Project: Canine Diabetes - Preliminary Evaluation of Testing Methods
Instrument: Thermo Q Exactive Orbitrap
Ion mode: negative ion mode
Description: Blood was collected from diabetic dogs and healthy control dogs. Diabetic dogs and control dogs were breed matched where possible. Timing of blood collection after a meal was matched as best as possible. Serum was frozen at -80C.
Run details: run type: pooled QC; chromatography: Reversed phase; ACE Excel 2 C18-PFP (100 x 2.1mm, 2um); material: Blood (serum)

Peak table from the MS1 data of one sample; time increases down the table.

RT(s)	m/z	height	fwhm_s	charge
455	378.9183	3.6e4	15	-
455	188.9330	3.6e4	59	-
455	258.9150	5.5e4	65	-
457	248.9603	1.2e5	58	-
457	89.0240	1.2e5	8	-
457	197.9631	8.0e4	3	-
457	170.9444	6.7e4	40	-
457	134.0361	6.8e4	89	-
457	163.0625	4.2e4	81	-
457	154.0622	3.6e4	77	-
457	148.9544	3.5e4	3	-
458	352.0316	1.1e5	3	1
458	140.0466	8.9e4	74	-
458	291.0789	6.0e4	3	1
458	161.0464	4.1e4	43	-
458	726.2521	3.4e4	1	1
458	497.1627	2.4e5	2	1
458	503.1797	1.5e5	2	1
458	412.2032	8.5e4	1	-
458	191.0197	7.9e4	3	-
458	82.9714	7.1e4	6	-
458	295.0492	6.0e4	2	-
458	380.0484	5.7e4	3	1
458	326.0598	5.7e4	2	-
458	658.2656	5.4e4	1	1
458	107.0361	5.2e4	95	-
458	215.0017	4.4e4	3	-
458	664.2822	4.4e4	2	1
458	493.1505	4.3e4	2	-
458	565.1494	3.9e4	2	1
458	191.0574	3.5e4	5	-
458	302.0894	3.5e4	3	-
458	252.1069	2.5e5	2	1
458	165.0192	2.3e5	2	1
458	242.0780	2.0e5	1	1
458	133.0143	1.5e5	2	-
458	273.0831	1.1e5	2	-
458	132.9950	9.7e4	2	-
458	494.1434	9.3e4	2	1
458	326.0304	9.1e4	3	-
458	116.0501	8.7e4	2	-
458	117.0193	7.8e4	2	-
458	210.9723	5.3e4	3	-
458	94.9804	5.0e4	3	-
458	500.1602	4.7e4	2	1
458	304.0782	4.4e4	2	-
458	249.0878	4.4e4	2	-
458	100.9607	4.3e4	4	-
458	175.0621	4.0e4	15	-
458	131.0358	4.0e4	86	-
458	199.0069	3.6e4	2	-
458	228.0831	3.6e4	2	-
458	407.1723	3.4e4	1	-
458	513.1346	4.0e4	2	-
458	263.1229	3.4e4	1	-
459	97.0040	1.9e5	3	-
459	333.0396	1.2e5	3	1
459	404.0464	9.8e4	3	-
459	261.0411	8.6e4	2	1
459	339.0570	6.3e4	3	-
459	332.0475	6.2e4	3	-
459	94.9247	4.6e4	68	-
459	208.9344	4.2e4	2	-
459	98.0245	1.3e5	22	-
459	92.9276	6.8e4	44	-
459	320.0729	4.3e4	1	-
459	284.0964	4.1e4	2	-
459	152.9785	1.9e5	155	-
460	232.9791	3.7e4	1	-
461	92.0250	1.4e5	27	-
464	240.9280	5.8e4	36	-
468	131.0714	8.3e4	4	1
468	89.0240	1.2e5	6	-
469	136.9324	3.6e4	51	-
470	226.9276	4.4e4	51	-
470	89.0240	1.1e5	3	-
471	159.0663	1.2e5	7	1
472	164.9570	1.2e5	52	-
472	72.9925	8.9e4	18	-
473	89.0240	1.2e5	24	-
473	230.9558	7.1e4	51	-
473	154.9742	6.4e4	118	-
477	156.8954	3.4e4	51	-
478	359.0983	6.0e4	3	1
478	349.0695	4.6e4	3	1
480	245.0929	8.4e4	2	1
481	98.0245	9.8e4	9	-
482	232.9145	9.8e4	50	-
483	188.9331	4.2e4	51	-
485	130.9656	3.3e4	51	-
486	215.0826	1.1e5	2	1
486	286.0888	7.4e4	2	1
486	92.9276	5.8e4	12	-
487	92.0250	1.1e5	7	-
488	154.8986	4.6e4	50	-
490	145.0870	6.5e4	16	-
490	92.9745	3.7e4	5	-
492	93.0074	7.3e4	5	-
492	372.9013	5.2e4	50	-
493	92.0250	1.1e5	2	-
494	186.1135	8.5e4	2	1
494	323.0441	7.3e4	2	-
494	399.0788	3.7e4	2	1
494	391.0317	4.8e4	2	-
494	121.9441	4.5e4	41	-
494	129.9758	1.4e5	44	-
494	229.0981	1.2e5	2	1
494	98.0245	8.9e4	17	-
494	300.1045	5.2e4	2	1
496	92.9745	3.9e4	16	-
497	320.8862	5.1e4	50	-
498	231.9315	4.7e4	103	-
499	102.9488	5.3e4	51	-
500	247.1186	8.1e4	4	1
500	310.9309	1.4e5	50	1
500	93.0075	7.6e4	6	-
500	258.9156	7.4e4	51	-
500	136.9098	4.9e4	51	-
500	238.9316	3.7e4	50	-
501	170.9444	8.6e4	50	-
501	92.0250	1.2e5	11	-
502	232.1170	8.6e4	2	1
502	229.0981	3.5e4	2	-
502	234.9115	3.5e4	50	-
503	300.9020	3.5e4	50	-
503	192.9281	3.4e4	48	-
504	166.9243	1.8e5	51	-
504	92.9276	5.6e4	11	-
505	287.1036	7.9e4	2	1
505	391.0318	9.4e4	2	1
505	104.9537	1.7e5	69	-
506	248.9603	1.5e5	51	-
507	176.9520	3.7e4	51	-
507	304.9139	1.6e5	51	-
507	92.0250	1.3e5	7	-
507	305.0965	5.1e4	2	1
507	146.9234	3.6e4	50	-
507	187.0975	5.4e4	9	1
507	378.9182	5.0e4	49	-
508	316.9474	4.7e4	50	-
509	197.9631	9.5e4	36	-
509	119.9470	1.3e5	54	-
509	146.9661	9.4e4	38	-
509	170.8709	2.4e5	1	-
509	172.8679	1.5e5	1	-
509	126.8811	1.2e5	1	-
509	128.8782	8.7e4	1	-
509	481.2648	4.1e4	2	1
509	471.2368	3.7e4	1	-
510	158.8467	1.1e5	1	-
510	170.8334	7.7e4	1	-
510	172.8305	6.5e4	1	-
510	168.8362	6.1e4	1	-
510	166.8330	5.0e4	1	-
510	187.8610	4.2e4	1	-
510	306.0069	5.5e4	3	-
510	445.9926	3.4e4	3	-
510	531.1175	4.8e4	2	-
510	296.0528	4.0e4	2	-
510	362.0407	2.1e5	3	-
510	292.0373	1.3e5	3	-
510	344.0591	1.2e5	2	-
510	291.0445	5.8e4	3	-
510	73.0648	4.5e4	1	-
510	370.9464	4.3e4	2	-
510	230.3750	4.1e4	2	-
511	736.2091	2.3e5	1	1
511	509.1359	2.0e5	2	1
511	742.2267	1.5e5	2	1
511	503.1206	1.2e5	2	1
511	465.1722	1.1e5	2	-
511	758.1919	9.6e4	1	1
511	330.0589	7.1e4	2	-
511	159.0068	6.6e4	2	-
511	294.0576	4.7e4	2	-
511	549.1252	1.8e5	2	1
511	525.1013	1.2e5	2	1
511	332.0084	8.1e4	3	-
511	231.7081	7.2e4	3	-
511	247.9057	6.0e4	2	-
511	71.0106	4.5e4	2	-
511	385.0264	3.9e4	3	-
511	257.9341	2.4e5	3	-
511	241.9614	1.3e5	3	-
511	232.4480	7.0e4	2	-
511	352.0126	4.8e4	2	-
511	152.0466	4.3e4	15	-
511	92.0066	2.1e5	136	-
511	82.9715	8.1e4	48	-
511	132.0301	6.1e4	3	-
511	232.4582	5.8e4	2	-
511	352.0408	5.5e4	3	-
511	384.0227	2.2e5	3	-
511	93.0075	8.9e4	12	-
511	399.9954	4.4e4	3	-
511	452.0103	4.4e4	2	-
511	373.9933	3.8e4	1	-
511	317.0600	3.6e4	3	-
512	361.2233	1.4e5	2	1
512	312.0239	7.0e4	4	-
512	390.0390	6.5e4	4	-
512	166.8331	4.9e4	1	-
512	126.8811	1.3e5	1	-
512	170.8334	9.0e4	1	-
512	158.8468	8.4e4	1	-
512	172.8305	6.8e4	1	-
512	168.8362	5.4e4	1	-
512	170.8709	2.3e5	1	-
512	172.8679	1.4e5	1	-
512	128.8781	7.2e4	1	-
512	230.9558	4.9e4	45	-
512	243.1135	1.8e5	2	1
512	154.9742	6.3e4	86	-
513	103.0147	4.3e4	133	-
513	121.0296	1.7e5	4	-
513	92.9276	5.6e4	2	-
514	195.0638	1.6e5	3	-
514	168.9893	8.9e4	6	-
514	226.9276	4.2e4	86	-
514	218.9458	3.9e4	19	-
514	257.0343	4.4e4	3	-
514	212.9791	9.2e4	7	-
515	98.0245	7.2e4	10	-
515	92.9745	4.1e4	29	-
515	93.0074	7.9e4	3	-
515	156.9754	6.6e4	19	-
516	92.9276	5.6e4	6	-
517	175.0974	9.1e4	10	1
518	277.0328	5.8e4	2	1
518	361.2231	2.2e5	2	1
519	98.0245	6.8e4	7	-
520	156.8954	3.9e4	123	-
522	429.2105	4.9e4	3	1
523	217.1080	8.5e4	3	1
524	261.1342	5.3e4	2	1
524	187.0976	4.0e4	7	-
524	145.0870	4.1e4	13	-
525	92.0250	1.3e5	15	-
525	481.2655	6.1e4	2	1
525	92.9276	5.7e4	6	-
525	239.0537	4.5e4	7	-
525	127.0765	3.5e4	6	-
526	228.9939	7.3e4	26	-
526	343.0887	5.7e4	2	-
526	157.0871	4.6e4	16	-
526	94.9247	4.5e4	25	-
526	182.9885	2.5e5	26	-
526	93.0075	8.6e4	11	-
526	172.0696	4.9e4	7	-
526	176.9521	4.2e4	140	-
527	279.1349	1.2e5	2	1
527	232.9146	1.0e5	139	-
527	176.9603	6.8e4	141	-
527	92.9276	6.1e4	3	-
528	98.0245	6.3e4	4	-
529	305.1606	3.5e4	2	-
530	166.9243	1.8e5	140	1
531	98.0245	6.9e4	3	-
532	201.1132	7.6e4	3	1
532	259.1185	4.1e4	3	-
533	98.0245	6.6e4	2	-
534	136.9324	3.5e4	127	-
535	164.9570	1.1e5	140	-
535	320.8863	5.5e4	140	1
535	361.2232	2.3e5	3	1
537	93.0075	8.0e4	7	-
538	304.9139	1.6e5	132	-
538	259.1186	3.4e4	3	-
539	94.9247	4.5e4	7	-
540	231.1237	6.1e4	2	1
541	429.2106	5.9e4	5	1
541	98.0245	6.6e4	15	-
541	92.9745	3.5e4	3	-
543	93.0075	8.4e4	5	-
543	372.9013	5.0e4	119	-
545	175.9594	1.8e5	142	-
545	178.9489	1.2e5	142	1
547	149.0243	6.8e4	17	-
547	158.9785	1.9e5	141	-
548	159.1026	4.6e4	16	1
548	243.9467	3.6e4	140	-
548	226.9660	3.3e4	140	-
549	463.2551	3.4e4	6	1
549	231.0774	4.1e4	2	1
549	310.9309	1.4e5	140	-
550	93.0075	9.0e4	6	-
550	98.0245	6.8e4	9	-
551	251.1307	3.5e4	2	-
551	93.0075	8.2e4	2	-
552	319.1300	8.0e4	3	1
552	252.1365	4.1e4	2	-
553	119.9470	1.5e5	85	-
553	243.1236	1.5e5	2	1
553	121.9441	4.8e4	85	-
553	253.1445	3.9e4	2	-
553	271.0499	1.3e5	3	1
553	277.0667	6.8e4	3	1
553	197.9631	1.1e5	85	-
553	92.9276	6.4e4	31	-
553	339.0371	3.4e4	3	1
554	146.9661	1.2e5	85	-
554	347.1246	4.4e4	2	1
554	92.9745	3.6e4	108	-
555	94.9247	4.3e4	24	-
555	163.1161	7.9e4	2	-
557	145.0870	1.5e5	8	1
557	154.8986	4.8e4	127	-
562	300.9020	4.0e4	139	-
562	234.9115	3.8e4	139	-
562	243.1236	7.8e4	2	1
562	98.0245	6.2e4	5	-
562	345.2282	3.9e4	2	1
562	199.0975	7.4e4	4	1
563	93.0075	8.6e4	6	-
564	93.0075	7.7e4	1	-
565	98.0245	7.2e4	3	-
567	214.1448	6.0e4	2	-
568	98.0245	6.6e4	4	-
568	187.0975	2.1e5	7	1
568	344.2159	5.5e4	5	-
568	169.0871	4.9e4	5	1
569	227.0925	1.5e5	3	1
571	170.9443	9.1e4	140	-
572	172.9414	3.9e4	140	-
573	98.0245	7.0e4	3	-
573	248.9603	1.9e5	140	-
574	92.9276	5.9e4	16	-
574	94.9247	4.2e4	9	-
574	98.0245	6.5e4	1	-
575	243.1236	7.8e4	2	1
576	378.9182	5.8e4	139	-
577	130.9656	3.3e4	140	-
578	92.9276	6.5e4	3	-
578	343.2124	1.1e5	3	1
578	98.0245	7.9e4	6	-
581	95.0248	4.8e4	16	-
581	199.0975	4.3e4	3	-
581	89.0241	1.2e5	190	-
582	159.1026	1.5e5	3	1
582	237.1131	1.5e5	3	1
582	171.1028	6.8e4	16	-
583	189.1132	7.2e4	16	1
584	144.0457	4.1e4	2	-
586	98.0245	7.9e4	6	-
588	104.9537	2.0e5	140	-
588	98.0245	7.5e4	2	-
588	128.9597	5.0e4	140	-
589	94.9247	4.2e4	20	-
589	127.0765	3.8e4	6	-
591	223.0949	8.1e4	2	1
591	138.0310	3.8e4	53	-
592	98.0245	9.0e4	8	-
592	140.0466	8.6e4	14	-
592	95.0248	6.5e4	10	-
592	104.0253	3.7e4	37	-
592	179.0573	3.4e4	41	-
593	166.0622	3.8e4	47	-
593	123.0202	5.0e4	48	-
593	156.9754	4.9e4	47	-
594	99.0197	4.4e4	47	-
594	101.0242	3.5e4	80	-
594	92.0067	1.9e5	2	-
595	141.0307	5.6e4	20	-
595	84.9903	3.9e4	140	-
596	343.2124	1.5e5	3	1
598	199.0081	2.2e5	3	1
598	241.1080	1.1e5	2	1
598	97.0590	9.1e4	3	-
598	93.0074	8.6e4	63	-
598	271.0074	8.2e4	3	1
598	347.1248	6.4e4	2	1
598	116.0352	5.6e4	67	-
598	304.0819	8.2e4	2	-
598	114.9897	6.7e4	140	-
598	247.0636	3.7e4	3	-
598	277.0242	2.3e5	3	1
598	225.0210	3.4e4	3	-
599	124.0516	1.3e5	49	-
599	152.0466	1.1e5	37	-
599	107.0442	9.7e4	49	-
599	149.0468	6.7e4	38	-
599	164.0466	6.0e4	33	-
599	126.0309	6.0e4	43	-
599	175.0623	5.9e4	44	-
599	159.0674	4.5e4	47	-
599	200.9652	3.9e4	41	-
599	154.0622	3.7e4	38	-
599	193.0730	3.6e4	38	-
599	208.0305	4.6e4	3	-
600	129.0305	3.7e4	74	-
600	137.0244	1.5e5	8	-
600	97.0404	4.4e4	67	-
600	137.0357	5.7e4	55	-
600	119.0251	5.1e4	73	-
600	91.0297	4.8e4	56	-
601	228.1603	1.0e5	2	1
601	155.0714	4.4e4	4	-
602	387.1172	5.0e4	2	-
602	122.0361	2.2e5	42	-
602	136.0516	2.0e5	45	-
